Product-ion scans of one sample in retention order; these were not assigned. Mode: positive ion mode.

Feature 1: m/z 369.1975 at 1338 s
(301.2105 100) (90.9766 16) (311.1250 5) (80.9477 3) (369.2023 2) (164.9206 1) (232.9071 1)

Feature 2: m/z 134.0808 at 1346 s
(134.0809 100) (116.0705 24) (104.0706 18) (86.0600 15) (57.0337 14) (56.0497 12) (86.0963 6) (67.0835 3)

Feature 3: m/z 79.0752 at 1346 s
(63.9978 100) (61.0107 35) (62.0185 8) (62.9900 4)

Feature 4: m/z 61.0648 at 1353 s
(61.0648 100) (61.0842 50) (61.0397 16)

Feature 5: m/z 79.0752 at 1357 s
(63.9977 100) (61.0107 33) (62.0185 6) (74.0964 1)

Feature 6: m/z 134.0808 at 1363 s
(134.0809 100) (116.0703 28) (104.0705 18) (86.0599 12) (57.0336 9) (56.0495 8) (91.9552 3) (99.0251 3) (86.0962 3)

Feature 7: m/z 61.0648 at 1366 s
(61.0648 100) (61.0841 44) (61.0397 14)

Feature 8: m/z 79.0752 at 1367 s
(63.9977 100) (61.0107 39) (62.0185 8) (62.9899 3) (66.9828 1) (75.0814 1)

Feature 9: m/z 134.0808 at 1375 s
(134.0808 100) (116.0704 23) (104.0703 14) (86.0598 13) (57.0336 12) (56.0496 10) (86.0963 8) (56.9188 4) (102.9267 4) (50.9375 3)

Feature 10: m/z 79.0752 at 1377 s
(63.9978 100) (61.0107 36) (62.0185 9) (62.9899 4) (74.0963 1) (50.9238 1) (75.9980 1) (55.9894 1)

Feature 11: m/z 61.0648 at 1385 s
(61.0648 100) (59.0047 1)

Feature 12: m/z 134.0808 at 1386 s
(134.0809 100) (116.0704 23) (86.0600 16) (57.0336 14) (104.0705 12) (56.0496 10) (86.0963 5) (79.9541 3)

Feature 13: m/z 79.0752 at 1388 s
(63.9978 100) (61.0107 31) (62.0185 10) (62.9900 3) (79.0753 2)

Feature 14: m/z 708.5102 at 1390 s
(495.2648 100) (551.3273 70) (607.3900 22) (439.2016 11) (663.4542 2) (57.0700 2) (240.0269 1) (311.1250 1)

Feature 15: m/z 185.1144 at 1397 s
(185.1146 100) (139.0420 4) (153.0893 4)

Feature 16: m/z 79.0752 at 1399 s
(63.9977 100) (61.0107 34) (62.0185 9) (62.9899 3) (62.0169 2) (59.9615 1)

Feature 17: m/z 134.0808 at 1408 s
(134.0809 100) (116.0705 30) (104.0703 18) (86.0598 14) (57.0335 13) (56.0495 10) (86.0963 7) (50.9889 4) (87.9174 3) (70.8773 3)

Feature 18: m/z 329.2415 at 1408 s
(329.2431 100) (98.9840 12) (92.8843 2) (314.1807 2) (300.7031 2) (241.2117 2) (59.0270 2)

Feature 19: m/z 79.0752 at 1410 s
(63.9977 100) (61.0107 32) (62.0186 8) (62.9899 3) (51.0037 1) (74.0963 1)

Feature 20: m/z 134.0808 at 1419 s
(134.0809 100) (116.0705 19) (86.0600 15) (104.0705 13) (57.0336 11) (56.0494 7) (86.0963 6) (116.1515 4) (106.0038 3) (100.0096 3) (58.0259 3) (80.0628 3) (59.8897 3) (80.9630 3)

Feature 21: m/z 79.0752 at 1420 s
(63.9977 100) (61.0107 32) (62.0185 9) (62.9899 3) (54.0487 1) (57.0511 1)

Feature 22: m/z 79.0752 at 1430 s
(63.9977 100) (61.0107 35) (62.0185 7) (62.9899 3) (62.0288 1) (63.8886 1)

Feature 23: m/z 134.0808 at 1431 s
(134.0809 100) (116.0705 24) (86.0600 15) (104.0704 12) (57.0335 11) (86.0963 7) (56.0496 6) (106.0039 5) (120.0197 5) (96.9672 3)

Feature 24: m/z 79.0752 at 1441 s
(63.9977 100) (61.0107 33) (62.0185 8) (62.9899 4) (74.0963 1)

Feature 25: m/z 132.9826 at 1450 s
(119.0188 100) (105.0032 72) (118.9672 29) (123.0135 25) (86.9926 23) (132.9826 9) (59.9303 8) (91.0239 7) (101.0082 7) (109.0343 6) (68.9821 6) (105.0698 4) (91.0541 3) (105.0395 2) (100.9564 2) (82.9768 2) (123.0498 2)

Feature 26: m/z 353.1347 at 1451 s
(353.1346 100) (90.9765 47) (80.9477 35) (158.9636 11) (209.7737 8) (209.7643 6) (142.9375 5) (67.9138 4) (144.1716 4) (187.0314 4) (310.8981 4)

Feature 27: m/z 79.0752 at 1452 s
(63.9977 100) (61.0107 35) (62.0185 10) (62.9899 5) (74.0965 1) (73.8883 1)

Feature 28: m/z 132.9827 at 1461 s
(119.0188 100) (105.0032 76) (118.9672 58) (123.0137 29) (86.9926 24) (132.9828 22) (59.9303 14) (68.9821 9) (101.0082 9) (91.0239 7) (109.0344 4) (105.0698 3) (100.9567 3) (77.0084 2) (105.0396 2)

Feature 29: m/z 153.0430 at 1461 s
(106.9636 100) (120.9792 62) (104.9480 57) (122.9584 23) (118.9636 23) (136.9741 12) (124.9741 11) (134.9584 9) (138.9897 7) (88.9526 4) (56.9648 4) (116.9479 4) (148.9740 3) (150.9898 3) (91.9401 2) (93.0214 2) (94.9637 2) (88.9909 2)

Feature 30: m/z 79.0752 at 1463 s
(63.9977 100) (61.0107 37) (62.0185 6) (62.9899 4)

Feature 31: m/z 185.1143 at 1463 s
(185.1145 100) (88.9525 77) (106.9630 20) (138.9890 19) (117.9795 12) (120.9786 10) (124.9736 9) (132.9667 8) (114.9560 6) (153.0045 6) (161.9693 5) (115.9640 4) (139.9878 4) (56.9649 4) (156.9997 4) (139.0421 4) (129.9797 4) (116.9717 3)

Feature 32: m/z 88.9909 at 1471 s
(72.0443 100) (71.0683 7) (57.0335 5) (65.0104 2) (67.0894 2) (67.0830 2)

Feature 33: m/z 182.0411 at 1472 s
(84.9596 100) (85.9629 34) (102.9701 22) (134.9962 19) (120.9806 13) (116.9857 13) (135.9997 12) (135.9925 9) (103.9733 7) (117.9891 6) (149.0120 5) (103.9663 5) (121.9839 5) (153.0068 4) (121.9769 4) (150.0149 3) (117.9819 3) (154.0102 3)

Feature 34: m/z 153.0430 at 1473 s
(106.9635 100) (120.9792 62) (104.9480 57) (122.9584 22) (56.9649 22) (118.9636 20) (88.9525 19) (124.9740 13) (136.9741 11) (134.9584 9) (70.9803 9) (88.9908 8) (138.9895 8) (107.0013 5) (116.9479 4) (148.9740 3) (150.9897 2) (121.0170 2)

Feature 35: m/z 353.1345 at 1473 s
(353.1347 100) (90.9765 21) (80.9478 6) (138.9370 4) (330.1484 4) (189.9435 4) (72.8917 4) (124.9294 4)

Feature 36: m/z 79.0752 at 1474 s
(63.9977 100) (61.0107 30) (62.0185 8) (62.9899 3) (70.9839 1)

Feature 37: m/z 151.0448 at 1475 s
(104.9632 100) (122.9736 73) (136.9893 72) (118.9788 44) (90.9475 24) (108.9581 11) (72.9369 8) (88.9683 7) (102.9475 5) (91.0239 4) (86.9556 4) (105.0395 4) (84.9596 3) (123.0500 3) (109.0344 2) (106.9788 2) (56.9423 2) (140.9842 2)

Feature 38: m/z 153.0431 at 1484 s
(106.9635 100) (120.9791 66) (104.9479 57) (56.9648 26) (118.9635 23) (122.9584 22) (88.9524 21) (136.9740 14) (124.9739 14) (70.9803 10) (88.9908 9) (134.9584 9) (138.9894 8) (107.0013 6) (148.9741 4) (125.0386 4) (116.9479 3) (150.9897 3)

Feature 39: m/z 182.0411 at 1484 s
(84.9596 100) (85.9629 34) (102.9701 22) (134.9962 18) (120.9805 14) (116.9857 12) (135.9925 11) (135.9997 10) (117.9889 8) (103.9734 8) (103.9663 7) (121.9767 4) (121.9840 4) (149.0119 4) (117.9819 4) (150.0155 4) (153.0067 4) (154.0098 3)

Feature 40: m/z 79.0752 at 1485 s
(63.9977 100) (61.0107 32) (62.0185 8) (62.9900 2)

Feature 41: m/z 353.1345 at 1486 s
(353.1349 100) (90.9765 12) (255.9809 4) (149.1931 4) (328.8646 4) (126.8719 4) (74.0375 3)

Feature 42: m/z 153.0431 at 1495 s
(106.9636 100) (120.9792 59) (104.9480 56) (125.0387 43) (56.9649 28) (122.9584 23) (88.9525 20) (118.9636 20) (136.9741 13) (124.9740 13) (70.9803 11) (88.9909 10) (134.9584 9) (138.9894 8) (107.0014 6) (111.0231 4) (116.9479 4) (148.9741 3)

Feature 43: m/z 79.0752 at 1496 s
(63.9978 100) (61.0107 37) (62.0185 8) (62.9899 4)

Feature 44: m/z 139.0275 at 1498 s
(125.0387 100) (111.0231 31) (125.0709 3) (74.9308 3) (97.0646 2) (83.0491 2) (97.0077 2) (93.0126 2) (69.0335 2) (123.0179 2) (121.1241 2) (133.8348 1) (100.0138 1) (80.0321 1)

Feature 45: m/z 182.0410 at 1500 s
(84.9596 100) (85.9629 32) (102.9701 25) (134.9961 19) (120.9807 14) (116.9857 13) (135.9996 12) (135.9925 11) (103.9663 8) (103.9734 7) (117.9890 6) (105.9628 6) (121.9768 5) (121.9841 5) (149.0120 5) (153.0067 3) (117.9818 3) (154.0100 3)

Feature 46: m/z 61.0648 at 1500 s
(61.0648 100) (61.0842 14) (61.0397 10)

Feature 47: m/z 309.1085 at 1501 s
(295.0166 100) (309.1088 71) (90.9766 36) (59.0492 27) (264.9084 27) (220.8827 25) (276.9856 23) (262.8931 20) (250.8938 19) (262.9698 18) (294.9985 17) (208.8827 17) (234.8983 14) (232.8830 14) (282.8834 10) (277.0068 9) (236.8777 9) (139.0337 8)

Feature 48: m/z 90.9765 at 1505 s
(73.0840 100) (65.0386 72) (62.9939 19)

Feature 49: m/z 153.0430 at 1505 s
(125.0386 100) (106.9635 93) (120.9791 58) (104.9479 52) (56.9648 27) (122.9584 20) (118.9635 20) (88.9524 17) (111.0230 13) (136.9740 12) (124.9740 11) (70.9803 11) (88.9908 11) (134.9584 9) (138.9894 8) (107.0013 7) (139.0543 4) (139.0178 4)

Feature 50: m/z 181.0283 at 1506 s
(84.9595 100) (102.9701 23) (134.9962 23) (116.9857 15) (120.9806 12) (149.0119 6) (153.0067 5) (138.9911 2) (149.0225 2) (167.0224 1) (139.0178 1) (163.0385 1)

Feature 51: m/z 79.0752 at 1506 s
(63.9977 100) (61.0107 38) (62.0185 7) (62.9899 4) (74.0963 1)

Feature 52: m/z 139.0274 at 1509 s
(125.0387 100) (111.0231 28) (125.0707 4) (97.0647 4) (69.0334 3) (93.0697 3) (83.0490 3) (121.1010 3) (97.0075 3) (74.9309 2) (95.0853 2) (93.0126 2) (60.8930 1) (56.9648 1) (106.9628 1) (74.9736 1) (66.9138 1)

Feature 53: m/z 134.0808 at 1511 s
(134.0809 100) (116.0704 28) (104.0704 13) (86.0599 12) (57.0336 12) (56.0496 10) (121.9726 2) (84.0442 1) (87.0440 1) (74.0600 1) (79.0540 1) (68.0494 1) (106.0040 1) (57.0033 1) (79.9438 1) (102.9255 1) (57.9434 1)

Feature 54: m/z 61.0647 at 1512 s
(61.0648 100) (61.0397 20) (61.0870 1)

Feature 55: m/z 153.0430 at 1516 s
(125.0387 100) (106.9636 90) (104.9480 50) (120.9792 48) (56.9649 32) (111.0231 25) (122.9585 21) (118.9636 14) (88.9525 14) (139.0180 13) (88.9909 12) (70.9804 11) (124.9741 11) (136.9742 10) (107.0014 9) (134.9585 8) (138.9893 5) (84.9596 5)

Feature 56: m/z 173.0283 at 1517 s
(159.0128 100) (173.0285 27) (144.9974 7) (155.0700 6) (130.9817 5) (111.0439 5) (156.9973 4) (112.9666 4) (129.0545 3) (116.9661 3) (158.9720 3) (76.9278 2) (101.0596 2) (103.0324 2) (96.9625 2) (127.0343 1) (130.9773 1) (127.0753 1)

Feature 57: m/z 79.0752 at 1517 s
(63.9977 100) (61.0107 37) (62.0185 8) (62.9899 4)

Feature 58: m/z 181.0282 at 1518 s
(84.9595 100) (102.9701 24) (134.9961 23) (116.9857 14) (120.9806 13) (149.0228 7) (149.0120 5) (153.0066 5) (163.0385 4) (139.0178 3) (138.9910 2) (167.0223 1) (125.0023 1)

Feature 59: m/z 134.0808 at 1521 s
(134.0808 100) (116.0704 24) (86.0599 14) (104.0704 13) (57.0336 12) (56.0495 9) (79.0542 2) (87.0441 2) (106.0650 1) (68.0495 1) (72.0807 1) (98.0601 1) (65.0647 1) (74.0596 1)

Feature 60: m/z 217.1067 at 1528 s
(217.1046 100) (155.0699 39) (173.0804 29) (189.0865 23) (102.0548 16) (111.0439 14) (129.0543 7) (143.0812 6) (89.0595 5) (199.0959 3) (171.0761 3) (101.0593 3) (58.0652 2) (83.0489 2) (83.0854 2) (85.0645 2) (55.0543 2) (127.0752 1)

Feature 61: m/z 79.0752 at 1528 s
(63.9977 100) (61.0107 35) (62.0185 7) (62.9899 3)

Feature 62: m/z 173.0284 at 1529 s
(159.0128 100) (173.0285 21) (144.9972 7) (130.9816 6) (155.0699 5) (156.9971 4) (116.9660 4) (111.0438 4) (129.0543 3) (101.0595 2) (128.9505 1) (83.0490 1) (146.9608 1) (103.0321 1)

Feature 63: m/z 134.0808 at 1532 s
(134.0807 100) (116.0703 25) (86.0599 15) (104.0704 13) (57.0335 11) (56.0495 9) (79.0540 3) (106.0648 2) (87.0438 2) (88.0390 1) (68.0493 1) (74.0599 1) (60.0445 1) (106.0729 1) (119.9099 1)

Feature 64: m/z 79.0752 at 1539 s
(63.9977 100) (61.0107 36) (62.0185 9) (62.9899 3)

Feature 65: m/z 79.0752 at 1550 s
(63.9977 100) (61.0107 35) (62.0185 8) (62.9899 3)

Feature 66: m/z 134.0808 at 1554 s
(134.0806 100) (116.0704 25) (86.0599 14) (104.0704 13) (57.0336 12) (56.0496 9) (106.0649 3) (79.0541 3) (88.0392 3) (69.0334 2) (87.0439 2) (74.0599 1) (98.0600 1) (68.0495 1) (106.0735 1) (105.9635 1)

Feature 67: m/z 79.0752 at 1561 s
(63.9977 100) (61.0107 36) (62.0185 9) (62.9899 4)

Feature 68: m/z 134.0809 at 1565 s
(134.0806 100) (116.0704 24) (86.0599 15) (104.0704 13) (57.0336 12) (56.0496 10) (106.0650 5) (79.0541 4) (88.0392 3) (87.0440 2) (68.0493 2) (106.0731 2) (60.0445 1) (69.0333 1) (105.9636 1) (97.8761 1)

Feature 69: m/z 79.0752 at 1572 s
(63.9977 100) (61.0107 36) (62.0185 9) (62.9899 4)

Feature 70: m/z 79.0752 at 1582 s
(63.9977 100) (61.0107 35) (62.0185 8) (62.9899 4)

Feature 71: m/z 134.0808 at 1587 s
(134.0805 100) (116.0704 27) (86.0598 16) (104.0704 13) (56.0495 10) (57.0335 10) (79.0540 6) (106.0650 5) (88.0392 4) (87.0440 2) (90.9476 2) (95.0491 1) (106.0730 1) (60.0445 1) (73.9375 1) (68.0494 1) (74.0599 1) (69.1031 1)

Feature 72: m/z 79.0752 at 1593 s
(63.9977 100) (61.0107 37) (62.0185 9) (62.9899 4)

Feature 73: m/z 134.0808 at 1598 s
(134.0805 100) (116.0704 22) (104.0704 15) (86.0599 15) (57.0336 12) (56.0496 9) (79.0541 6) (88.0391 4) (106.0649 4) (90.9475 2) (87.0440 2) (68.0494 1) (95.0490 1) (69.0334 1) (84.0444 1) (106.0733 1) (72.9369 1)

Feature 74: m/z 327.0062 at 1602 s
(98.9840 100) (174.9920 17) (266.9987 9) (100.0755 8) (294.9797 6) (233.0355 5) (116.9946 4) (267.9926 3) (113.0833 3) (299.0105 2) (285.0064 2) (131.0107 2) (79.0609 2) (240.9688 2) (281.0463 2) (151.8533 2) (67.0845 2) (159.1326 2)

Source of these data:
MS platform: Q Exactive HF
Extract: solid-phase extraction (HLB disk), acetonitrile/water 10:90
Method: LC-HRMS Q Exactive HF, positive mode
Setting: river, Luxembourg monitoring
Material: river surface water
Study: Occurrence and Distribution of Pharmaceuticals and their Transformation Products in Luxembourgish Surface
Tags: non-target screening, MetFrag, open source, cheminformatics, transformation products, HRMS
